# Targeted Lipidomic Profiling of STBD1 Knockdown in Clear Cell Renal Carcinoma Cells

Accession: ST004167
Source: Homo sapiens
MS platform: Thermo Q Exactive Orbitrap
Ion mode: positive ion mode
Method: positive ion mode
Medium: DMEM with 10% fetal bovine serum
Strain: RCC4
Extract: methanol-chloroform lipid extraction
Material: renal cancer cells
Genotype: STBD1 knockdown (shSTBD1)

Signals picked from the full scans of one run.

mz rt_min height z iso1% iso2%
272.970 0.72 5.6e4 - - -
338.342 0.75 5.6e5 - - -
239.225 0.75 4.8e5 - - -
356.067 0.75 1.9e5 - - -
338.050 0.75 1.6e5 - - -
606.369 0.75 9.9e4 - - -
205.097 0.77 2.7e5 - - -
219.134 0.77 2.7e5 - - -
476.307 0.77 2.6e5 - - -
283.175 0.77 1.5e5 - - -
202.107 0.77 9.4e4 - - -
468.390 0.77 7.7e4 - - -
261.131 0.80 3.2e5 - - -
432.280 0.80 3.0e5 - - -
305.157 0.80 2.5e5 - - -
344.228 0.80 1.3e5 - - -
327.201 0.80 8.5e4 - - -
212.118 0.82 3.7e5 - - -
214.006 0.82 3.4e5 - - -
229.105 0.82 1.9e5 - - -
279.170 0.82 1.7e5 - - -
255.157 0.82 8.8e4 - - -
287.146 0.84 4.7e5 - - -
243.120 0.84 4.7e5 - - -
242.925 0.84 4.1e5 - - -
300.193 0.86 3.3e5 - - -
251.200 1.14 3.7e5 - - -
433.178 1.16 2.4e5 - - -
478.410 1.19 1.3e5 - - -
456.365 1.22 2.8e5 - - -
428.314 1.22 2.2e5 - - -
288.253 1.24 3.3e5 - - -
500.277 1.24 2.6e5 - - -
528.272 1.24 1.1e5 - - -
223.169 1.24 8.3e4 - - -
663.453 1.24 7.0e4 - - -
290.284 1.26 4.4e5 1 25 -
302.328 1.26 2.8e5 - - -
266.170 1.26 2.4e5 - - -
284.294 1.26 1.9e5 - - -
301.308 1.26 1.7e5 - - -
620.436 1.26 1.1e5 - - -
318.240 1.26 9.0e4 - - -
265.343 1.26 8.6e4 - - -
262.237 1.26 7.3e4 - - -
229.894 1.26 6.5e4 - - -
241.216 1.26 6.5e4 - - -
235.205 1.26 6.4e4 - - -
311.221 1.26 6.3e4 - - -
228.232 1.26 5.6e4 - - -
324.287 1.29 5.3e5 - - -
346.314 1.29 3.4e5 - - -
384.287 1.29 3.0e5 - - -
468.308 1.29 2.9e5 1 24 -
611.589 1.29 2.4e5 - - -
439.213 1.29 2.3e5 - - -
655.315 1.29 1.3e5 - - -
256.299 1.29 1.3e5 - - -
358.368 1.29 1.0e5 - - -
424.363 1.29 7.7e4 - - -
352.321 1.29 7.6e4 - - -
384.334 1.29 5.2e4 - - -
314.341 1.32 5.2e5 1 20 -
272.294 1.32 2.1e5 - - -
267.172 1.32 1.5e5 - - -
313.273 1.32 1.2e5 - - -
664.460 1.32 1.1e5 - - -
372.347 1.32 1.0e5 - - -
280.263 1.32 1.0e5 - - -
270.279 1.32 8.0e4 - - -
328.321 1.34 1.9e5 1 20 -
372.311 1.34 1.5e5 - - -
478.389 1.34 6.7e4 - - -
526.293 1.37 3.3e5 1 30 -
494.324 1.37 2.7e5 - - -
568.340 1.37 1.3e5 - - -
766.531 1.37 7.0e4 - - -
548.274 1.37 6.8e4 - - -
427.068 1.37 5.7e4 - - -
411.093 1.37 4.9e4 - - -
228.268 1.40 3.1e5 - - -
544.340 1.40 2.1e5 1 36 -
564.296 1.40 1.3e5 1 32 -
392.313 1.40 9.7e4 - - -
398.327 1.40 9.1e4 - - -
360.347 1.40 7.6e4 - - -
330.300 1.40 6.6e4 - - -
408.287 1.40 4.3e4 - - -
452.277 1.40 4.0e4 - - -
441.208 1.40 2.6e4 - - -
592.541 1.40 2.6e4 - - -
502.293 1.42 3.6e5 1 27 -
339.289 1.42 1.3e5 1 26 -
547.269 1.42 1.0e5 - - -
554.288 1.42 9.0e4 - - -
501.499 1.42 6.4e4 - - -
585.225 1.42 6.2e4 - - -
810.557 1.42 4.4e4 - - -
361.274 1.42 3.6e4 - - -
581.309 1.42 3.2e4 - - -
520.340 1.45 2.4e5 1 34 5
316.321 1.45 2.2e5 1 23 -
394.329 1.45 1.1e5 1 22 -
442.389 1.45 9.2e4 1 28 -
722.505 1.45 6.0e4 1 46 -
718.531 1.45 5.1e4 - - -
569.251 1.45 2.8e4 - - -
634.374 1.45 2.3e4 - - -
767.535 1.45 2.2e4 - - -
332.331 1.48 6.1e5 1 26 3
398.363 1.48 4.2e5 1 26 -
339.208 1.48 3.1e5 1 21 -
390.337 1.48 2.0e5 1 32 -
440.329 1.48 1.7e5 1 33 -
528.309 1.48 1.4e5 1 27 -
420.345 1.48 9.7e4 1 25 -
570.356 1.48 9.5e4 1 41 -
524.298 1.48 8.9e4 1 25 -
674.505 1.48 7.5e4 1 38 -
426.313 1.48 7.2e4 1 29 -
425.214 1.48 4.8e4 - - -
478.293 1.48 4.7e4 - - -
464.372 1.48 3.7e4 - - -
283.146 1.48 3.6e4 - - -
340.231 1.48 2.7e4 - - -
504.323 1.48 2.3e4 - - -
284.295 1.50 6.6e5 1 21 -
530.288 1.50 1.3e5 1 32 -
590.427 1.50 1.1e5 - - -
586.453 1.50 1.0e5 1 40 -
258.243 1.50 9.5e4 - - -
634.453 1.50 9.3e4 1 42 -
630.479 1.50 8.3e4 1 38 -
678.479 1.50 7.9e4 1 41 -
320.256 1.50 6.2e4 - - -
376.319 1.50 2.7e4 - - -
424.342 1.50 2.5e4 - - -
324.251 1.50 2.4e4 - - -
336.230 1.50 2.4e4 - - -
383.071 1.50 2.3e4 - - -
482.324 1.53 1.7e5 1 35 -
542.427 1.53 1.1e5 1 34 -
493.293 1.53 4.9e4 - - -
346.272 1.53 4.5e4 - - -
511.303 1.53 3.9e4 - - -
506.442 1.53 3.6e4 - - -
263.237 1.53 2.5e4 - - -
556.304 1.56 4.0e4 - - -
557.446 1.56 2.9e4 - - -
345.348 1.56 2.3e4 - - -
507.369 1.56 2.2e4 - - -
256.263 1.58 3.9e5 1 16 -
502.374 1.58 1.1e5 1 30 -
546.400 1.58 1.0e5 1 35 -
790.589 1.58 7.2e4 - - -
834.615 1.58 4.0e4 - - -
448.338 1.58 3.5e4 - - -
342.337 1.58 3.1e4 - - -
492.364 1.58 2.8e4 - - -
440.371 1.61 6.5e5 1 26 -
462.415 1.61 2.3e5 - - -
512.416 1.61 1.3e5 - - -
498.400 1.61 1.2e5 - - -
546.356 1.61 1.1e5 1 31 -
454.374 1.61 1.0e5 - - -
484.397 1.61 7.9e4 - - -
316.284 1.61 6.5e4 - - -
508.340 1.61 5.6e4 - - -
357.261 1.61 4.5e4 - - -
310.310 1.61 3.5e4 - - -
820.599 1.61 3.1e4 - - -
520.433 1.61 2.5e4 - - -
702.537 1.64 1.9e5 1 49 -
746.563 1.64 1.4e5 1 43 -
318.315 1.64 1.1e5 - - -
458.347 1.64 8.5e4 - - -
412.319 1.64 8.2e4 - - -
776.573 1.64 7.5e4 - - -
732.547 1.64 7.5e4 1 43 -
504.308 1.64 7.0e4 - - -
515.384 1.64 6.1e4 - - -
352.245 1.64 3.9e4 - - -
216.922 1.64 3.4e4 - - -
714.494 1.64 3.2e4 - - -
221.117 1.64 2.4e4 - - -
670.467 1.67 1.2e5 - - -
688.520 1.67 9.0e4 1 42 -
410.347 1.67 5.9e4 - - -
350.266 1.67 3.8e4 - - -
685.204 1.67 3.0e4 - - -
294.888 1.67 2.9e4 - - -
272.970 1.67 2.8e4 - - -
233.153 1.67 2.4e4 - - -
251.164 1.67 2.3e4 - - -
386.399 1.69 2.4e5 1 31 -
658.510 1.69 2.4e5 1 41 -
329.338 1.69 7.5e4 - - -
350.305 1.69 7.1e4 - - -
229.143 1.69 4.9e4 - - -
510.413 1.69 4.7e4 - - -
414.321 1.69 3.8e4 - - -
619.444 1.69 3.7e4 - - -
466.387 1.72 4.2e5 1 25 -
570.458 1.72 3.9e5 1 35 -
614.484 1.72 3.4e5 1 49 -
330.320 1.72 2.2e5 - - -
488.431 1.72 2.2e5 1 37 -
374.343 1.72 1.5e5 - - -
352.108 1.72 1.3e5 - - -
644.494 1.72 1.1e5 - - -
652.417 1.72 5.8e4 - - -
692.449 1.72 4.4e4 - - -
429.261 1.72 4.4e4 - - -
252.204 1.72 4.3e4 - - -
470.251 1.72 3.1e4 - - -
267.232 1.72 2.6e4 - - -
485.290 1.75 1.5e5 1 27 -
600.468 1.75 1.5e5 1 34 -
427.245 1.75 1.1e5 - - -
284.331 1.75 9.2e4 - - -
454.277 1.75 8.3e4 - - -
300.326 1.75 7.6e4 - - -
671.471 1.75 6.3e4 - - -
473.468 1.75 5.4e4 - - -
413.266 1.75 4.4e4 - - -
789.803 1.75 4.2e4 - - -
296.230 1.75 3.3e4 - - -
395.405 1.75 3.0e4 - - -
526.432 1.77 3.6e5 1 26 -
556.442 1.77 1.4e5 - - -
364.854 1.77 7.4e4 2 73 -
372.288 1.77 4.6e4 - - -
294.952 1.77 4.4e4 - - -
283.175 1.77 3.6e4 - - -
220.934 1.77 3.6e4 - - -
371.101 1.77 2.7e4 - - -
316.309 1.80 5.7e5 2 35 -
518.322 1.80 5.3e5 1 23 -
482.405 1.80 3.3e5 1 32 -
378.334 1.80 2.1e5 - - -
356.375 1.80 1.5e5 - - -
563.319 1.80 1.2e5 - - -
356.370 1.80 1.1e5 - - -
314.342 1.80 9.2e4 - - -
400.357 1.80 7.6e4 - - -
233.190 1.80 3.8e4 - - -
536.165 1.80 3.2e4 - - -
213.112 1.80 3.1e4 - - -
397.201 1.82 3.9e5 1 30 -
553.256 1.82 2.6e5 1 45 -
569.230 1.82 1.6e5 1 51 -
631.611 1.82 1.3e5 1 41 -
256.118 1.82 1.2e5 - - -
534.296 1.82 8.8e4 - - -
339.345 1.82 6.1e4 - - -
869.702 1.82 5.6e4 - - -
277.216 1.82 4.3e4 - - -
283.263 1.82 3.2e4 - - -
590.349 1.85 3.7e5 1 40 -
604.363 1.85 3.7e5 1 43 -
336.326 1.85 2.9e5 1 20 -
576.333 1.85 2.8e5 1 40 -
529.530 1.85 2.8e5 1 36 -
867.598 1.85 2.2e5 - - -
562.317 1.85 2.0e5 - - -
529.366 1.85 1.5e5 - - -
263.127 1.85 1.4e5 - - -
454.293 1.85 1.3e5 - - -
671.339 1.85 1.2e5 - - -
307.117 1.85 1.1e5 - - -
550.351 1.85 1.0e5 - - -
560.312 1.85 1.0e5 - - -
609.340 1.85 9.8e4 - - -
613.352 1.85 8.6e4 - - -
355.800 1.85 8.5e4 - - -
421.352 1.85 6.5e4 - - -
242.211 1.85 6.5e4 - - -
235.148 1.85 4.4e4 - - -
470.349 1.85 4.1e4 - - -
356.388 1.85 3.9e4 - - -
342.309 1.85 3.6e4 - - -
623.316 1.85 2.9e4 - - -
550.375 1.88 4.4e5 - - -
544.337 1.88 4.3e5 1 31 -
1079.774 1.88 3.8e5 1 65 -
426.358 1.88 3.7e5 1 33 -
270.315 1.88 3.6e5 1 20 -
575.312 1.88 3.2e5 1 27 -
589.328 1.88 2.7e5 1 31 -
438.379 1.88 2.5e5 1 28 -
468.390 1.88 1.5e5 1 39 -
411.180 1.88 1.5e5 - - -
327.253 1.88 1.1e5 - - -
566.349 1.88 9.8e4 - - -
392.293 1.88 9.2e4 - - -
527.387 1.88 7.5e4 - - -
687.356 1.88 7.4e4 - - -
635.335 1.88 5.9e4 - - -
513.420 1.88 5.3e4 - - -
645.299 1.88 4.9e4 - - -
264.195 1.88 4.4e4 - - -
384.334 1.88 3.8e4 - - -
677.323 1.88 3.3e4 - - -
480.309 1.90 5.1e5 1 27 -
392.313 1.90 5.0e5 1 24 -
376.319 1.90 4.6e5 1 33 -
312.326 1.90 4.3e5 1 19 -
583.325 1.90 2.3e5 - - -
242.284 1.90 2.2e5 - - -
256.300 1.90 2.1e5 1 20 -
636.424 1.90 1.6e5 1 36 -
408.287 1.90 1.5e5 1 25 -
480.464 1.90 1.2e5 1 38 -
348.287 1.90 1.0e5 - - -
326.305 1.90 6.6e4 - - -
414.369 1.90 5.5e4 - - -
308.295 1.90 4.6e4 - - -
352.309 1.90 4.6e4 - - -
531.316 1.93 1.3e5 - - -
601.335 1.93 1.1e5 - - -
424.364 1.93 1.0e5 - - -
344.316 1.93 9.9e4 - - -
394.353 1.93 7.1e4 - - -
761.006 1.93 4.2e4 - - -
340.357 1.93 4.1e4 - - -
473.265 1.93 3.3e4 - - -
465.436 1.93 3.3e4 - - -
287.141 1.93 2.9e4 - - -
245.138 1.93 2.9e4 - - -
636.479 1.93 2.4e4 - - -
352.321 1.96 6.7e5 1 26 -
374.303 1.96 6.6e5 1 24 -
681.343 1.96 6.6e5 - - -
724.410 1.96 6.2e5 1 44 13
486.346 1.96 2.4e5 - - -
695.359 1.96 2.3e5 - - -
509.335 1.96 2.1e5 1 37 -
1295.586 1.96 1.7e5 - - -
710.395 1.96 1.4e5 1 54 -
508.304 1.96 1.4e5 - - -
341.305 1.96 1.1e5 - - -
370.332 1.96 9.9e4 - - -
399.308 1.96 8.2e4 - - -
469.342 1.96 8.0e4 - - -
396.358 1.96 8.0e4 - - -
551.512 1.96 7.9e4 - - -
676.313 1.96 7.6e4 - - -
498.371 1.96 6.3e4 1 46 -
540.447 1.96 5.6e4 - - -
385.293 1.96 4.4e4 - - -
388.378 1.96 4.1e4 - - -
298.274 1.96 3.9e4 - - -
703.540 1.96 3.7e4 - - -
380.337 1.96 3.3e4 - - -
341.268 1.96 3.0e4 - - -
330.300 1.96 2.9e4 - - -
678.332 1.96 2.7e4 - - -
411.394 1.96 2.5e4 - - -
675.262 1.98 6.2e5 1 31 11
668.348 1.98 3.9e5 1 33 7
696.380 1.98 3.6e5 1 27 -
682.366 1.98 3.0e5 1 41 9
526.314 1.98 2.6e5 1 25 -
700.314 1.98 2.2e5 1 33 -
697.360 1.98 1.6e5 1 49 -
344.352 1.98 1.3e5 - - -
372.347 1.98 1.1e5 - - -
296.331 1.98 1.0e5 - - -
390.277 1.98 9.7e4 - - -
384.347 1.98 5.2e4 - - -
335.294 1.98 4.9e4 - - -
368.352 1.98 4.9e4 - - -
659.514 1.98 3.1e4 - - -
218.154 1.98 2.5e4 - - -
480.345 2.01 2.1e5 1 34 -
665.500 2.01 4.2e4 2 83 -
333.300 2.01 4.1e4 - - -
542.268 2.01 2.3e4 - - -
348.326 2.04 2.2e5 1 28 -
502.374 2.04 1.4e5 1 36 -
675.389 2.04 4.1e4 - - -
319.284 2.04 3.0e4 - - -
328.321 2.06 4.8e5 1 20 -
504.343 2.06 4.8e4 1 29 -
680.348 2.06 4.7e4 - - -
310.310 2.06 4.3e4 - - -
510.356 2.09 1.1e5 1 34 -
692.417 2.09 6.9e4 1 55 -
429.442 2.09 5.4e4 - - -
368.389 2.09 3.7e4 - - -
396.347 2.09 2.5e4 - - -
327.374 2.12 1.1e5 1 24 -
460.282 2.12 7.1e4 1 20 -
404.316 2.12 4.4e4 - - -
506.362 2.12 4.1e4 1 32 -
270.243 2.15 4.8e4 - - -
679.418 2.15 2.9e4 1 44 -
695.393 2.15 2.7e4 - - -
666.435 2.15 2.3e4 - - -
284.295 2.17 2.0e5 1 22 -
